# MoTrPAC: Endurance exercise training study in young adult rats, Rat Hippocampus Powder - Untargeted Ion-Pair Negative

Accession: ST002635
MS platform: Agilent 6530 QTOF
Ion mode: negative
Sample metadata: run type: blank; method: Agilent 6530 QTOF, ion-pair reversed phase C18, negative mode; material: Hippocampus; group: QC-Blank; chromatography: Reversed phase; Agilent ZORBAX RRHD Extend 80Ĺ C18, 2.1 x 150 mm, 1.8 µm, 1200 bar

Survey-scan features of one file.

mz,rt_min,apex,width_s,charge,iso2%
517.024,12.86,1.2e3,8,-,-
499.021,12.86,1.0e3,8,-,-
539.033,12.86,9.8e2,14,-,-
628.039,12.86,9.0e2,9,-,-
119.035,12.86,8.5e2,14,-,-
379.255,12.86,8.5e2,5,-,-
732.053,12.86,7.8e2,11,-,-
897.010,12.86,7.7e2,8,-,-
760.002,12.86,7.3e2,12,-,-
431.288,12.88,1.3e3,6,-,-
751.042,12.88,1.2e3,8,-,-
839.026,12.88,8.1e2,14,-,-
905.040,12.88,7.0e2,5,-,-
693.040,12.89,1.4e3,7,-,-
565.026,12.89,1.3e3,18,-,-
400.244,12.89,1.1e3,5,-,-
769.030,12.89,1.1e3,13,-,-
576.031,12.89,1.1e3,22,-,-
615.021,12.89,1.0e3,11,-,-
143.107,12.89,9.7e2,5,-,-
63.993,12.89,7.8e2,18,-,-
427.014,12.89,7.7e2,9,-,-
373.013,12.89,7.5e2,14,-,-
499.313,12.89,7.0e2,4,-,-
703.045,12.91,1.8e3,18,-,-
805.041,12.91,1.4e3,8,-,-
465.017,12.91,1.1e3,16,-,-
552.033,12.91,1.0e3,10,-,-
395.148,12.91,8.3e2,7,-,-
537.026,12.93,1.8e3,10,-,-
577.032,12.93,1.6e3,23,-,-
596.003,12.93,1.3e3,28,-,-
679.030,12.93,1.2e3,17,-,-
225.994,12.93,1.1e3,23,-,-
773.031,12.93,1.1e3,10,-,-
660.054,12.93,9.6e2,13,-,-
534.019,12.93,9.4e2,7,-,-
815.053,12.93,9.3e2,13,-,-
589.985,12.93,9.2e2,11,-,-
449.021,12.93,9.0e2,6,-,-
394.295,12.93,9.0e2,4,-,-
632.020,12.93,8.8e2,8,-,-
607.040,12.94,1.8e3,8,-,-
819.029,12.94,1.2e3,7,-,-
585.022,12.94,1.2e3,10,-,-
783.069,12.94,1.1e3,5,-,-
919.038,12.94,1.1e3,8,-,-
718.038,12.94,1.0e3,7,-,-
593.027,12.96,1.9e3,33,-,-
473.008,12.96,1.8e3,16,-,-
587.028,12.96,1.7e3,12,-,-
625.033,12.96,1.6e3,19,-,-
609.035,12.96,1.6e3,23,-,-
581.033,12.96,1.6e3,5,-,-
559.036,12.96,1.5e3,16,-,-
777.030,12.96,1.4e3,12,-,-
571.028,12.96,1.4e3,7,-,-
513.022,12.96,1.3e3,14,-,-
617.021,12.96,1.3e3,6,-,-
474.980,12.96,1.3e3,9,-,-
809.033,12.96,1.1e3,8,-,-
831.036,12.96,1.1e3,8,-,-
592.032,12.96,9.0e2,8,-,-
381.007,12.96,7.6e2,12,-,-
523.025,12.98,1.8e3,8,-,-
525.025,12.98,1.7e3,36,-,-
567.029,12.98,1.3e3,11,-,-
837.056,12.98,1.3e3,7,-,-
392.978,12.98,1.2e3,20,-,-
527.020,12.98,1.2e3,9,-,-
905.747,12.98,9.7e2,10,-,-
485.013,12.98,9.7e2,9,-,-
883.043,12.98,8.3e2,10,-,-
615.036,12.99,2.0e3,12,-,-
547.028,12.99,1.4e3,24,-,-
637.064,12.99,1.4e3,9,-,-
938.141,12.99,1.1e3,6,-,-
871.025,12.99,8.3e2,14,-,-
746.035,12.99,7.6e2,12,-,-
879.038,12.99,7.3e2,12,-,-
573.019,13.01,1.8e3,10,-,-
595.030,13.01,1.8e3,17,-,-
474.992,13.01,1.6e3,9,-,-
677.039,13.01,1.6e3,5,-,-
435.007,13.01,1.2e3,9,-,-
807.033,13.01,1.0e3,20,-,-
813.029,13.01,1.0e3,13,-,-
516.968,13.01,9.1e2,6,-,-
586.016,13.01,8.2e2,7,-,-
909.027,13.01,8.2e2,18,-,-
433.008,13.01,8.1e2,6,-,-
645.029,13.03,1.9e3,13,-,-
795.034,13.03,1.7e3,11,-,-
501.033,13.03,1.6e3,8,-,-
757.033,13.03,1.6e3,8,-,-
797.030,13.03,1.5e3,15,-,-
603.036,13.03,1.4e3,12,-,-
787.040,13.03,1.3e3,7,-,-
720.038,13.03,1.2e3,9,-,-
696.043,13.03,9.9e2,11,-,-
678.017,13.03,9.9e2,14,-,-
834.040,13.03,8.8e2,9,-,-
550.026,13.03,8.6e2,15,-,-
766.042,13.03,8.4e2,12,-,-
562.038,13.03,6.9e2,5,-,-
591.032,13.04,1.9e3,28,-,-
629.027,13.04,1.7e3,6,-,-
707.029,13.04,1.6e3,17,-,-
527.032,13.04,1.4e3,10,-,-
632.032,13.04,1.2e3,6,-,-
307.997,13.04,9.5e2,16,-,-
521.035,13.04,8.9e2,9,-,-
680.018,13.04,8.7e2,9,-,-
755.037,13.06,1.9e3,12,-,-
747.047,13.06,1.6e3,14,-,-
889.036,13.06,1.1e3,14,-,-
945.054,13.06,1.1e3,13,-,-
628.030,13.06,1.1e3,8,-,-
542.030,13.06,8.0e2,7,-,-
689.028,13.08,1.7e3,17,-,-
535.017,13.08,1.7e3,9,-,-
513.034,13.08,1.2e3,7,-,-
604.033,13.08,1.2e3,15,-,-
389.307,13.08,9.6e2,8,-,-
931.036,13.08,7.6e2,19,-,-
509.014,13.09,1.1e3,8,-,-
465.012,13.09,1.1e3,8,-,-
343.260,13.09,1.1e3,10,-,-
911.044,13.09,1.1e3,10,-,-
625.027,13.11,1.8e3,13,-,-
805.030,13.11,1.6e3,11,-,-
600.024,13.11,1.4e3,10,-,-
594.029,13.11,1.4e3,10,-,-
429.013,13.11,1.2e3,20,-,-
907.046,13.11,1.0e3,15,-,-
893.039,13.11,1.0e3,4,-,-
897.014,13.11,1.0e3,9,-,-
748.059,13.11,8.9e2,7,-,-
560.052,13.11,7.2e2,8,-,-
505.012,13.13,2.1e3,23,-,-
545.025,13.13,2.0e3,25,1,-
557.021,13.13,1.8e3,14,-,-
332.181,13.13,1.3e3,4,-,-
473.014,13.13,1.1e3,14,-,-
840.044,13.13,1.0e3,9,-,-
742.034,13.13,1.0e3,9,-,-
608.029,13.13,1.0e3,10,-,-
887.034,13.13,9.4e2,13,-,-
161.913,13.13,9.0e2,19,-,-
552.027,13.13,8.5e2,9,-,-
751.039,13.14,2.1e3,11,1,-
821.045,13.14,1.9e3,20,-,-
455.017,13.14,1.8e3,7,-,-
607.038,13.14,1.8e3,7,-,-
561.031,13.14,1.6e3,28,-,-
251.095,13.14,1.6e3,5,-,-
849.046,13.14,1.5e3,16,-,-
877.040,13.14,1.5e3,13,-,-
491.014,13.14,1.4e3,21,-,-
618.033,13.14,1.3e3,10,-,-
521.016,13.14,1.2e3,23,-,-
740.039,13.14,1.0e3,14,-,-
860.044,13.14,7.2e2,9,-,-
712.032,13.16,1.6e3,8,-,-
634.037,13.16,1.5e3,17,-,-
497.026,13.16,1.3e3,12,-,-
626.031,13.16,1.2e3,16,-,-
877.051,13.16,1.2e3,8,-,-
485.017,13.16,1.1e3,6,-,-
590.026,13.16,1.1e3,15,-,-
796.046,13.16,8.8e2,12,-,-
584.035,13.16,8.1e2,6,-,-
832.038,13.16,7.2e2,7,-,-
571.028,13.18,2.0e3,19,-,-
547.028,13.18,1.8e3,8,-,-
529.015,13.18,1.6e3,9,-,-
457.182,13.18,1.6e3,5,-,-
499.018,13.18,1.3e3,18,-,-
463.131,13.18,1.3e3,4,-,-
588.026,13.18,1.2e3,13,-,-
493.013,13.18,1.1e3,8,-,-
802.052,13.18,9.3e2,7,-,-
545.132,13.18,8.1e2,5,-,-
799.039,13.19,2.0e3,18,-,-
789.040,13.19,1.7e3,18,-,-
497.017,13.19,1.3e3,28,-,-
895.043,13.19,1.0e3,10,-,-
225.994,13.19,9.5e2,7,-,-
445.003,13.19,8.3e2,13,-,-
549.020,13.21,2.0e3,28,-,-
519.023,13.21,1.7e3,26,-,-
668.039,13.21,1.5e3,14,-,-
985.005,13.21,1.4e3,30,-,-
666.037,13.21,1.4e3,22,-,-
652.043,13.21,1.4e3,17,-,-
610.032,13.21,1.4e3,10,-,-
660.033,13.21,1.2e3,12,-,-
923.052,13.21,1.1e3,22,-,-
558.020,13.21,1.0e3,7,-,-
471.264,13.21,9.1e2,8,-,-
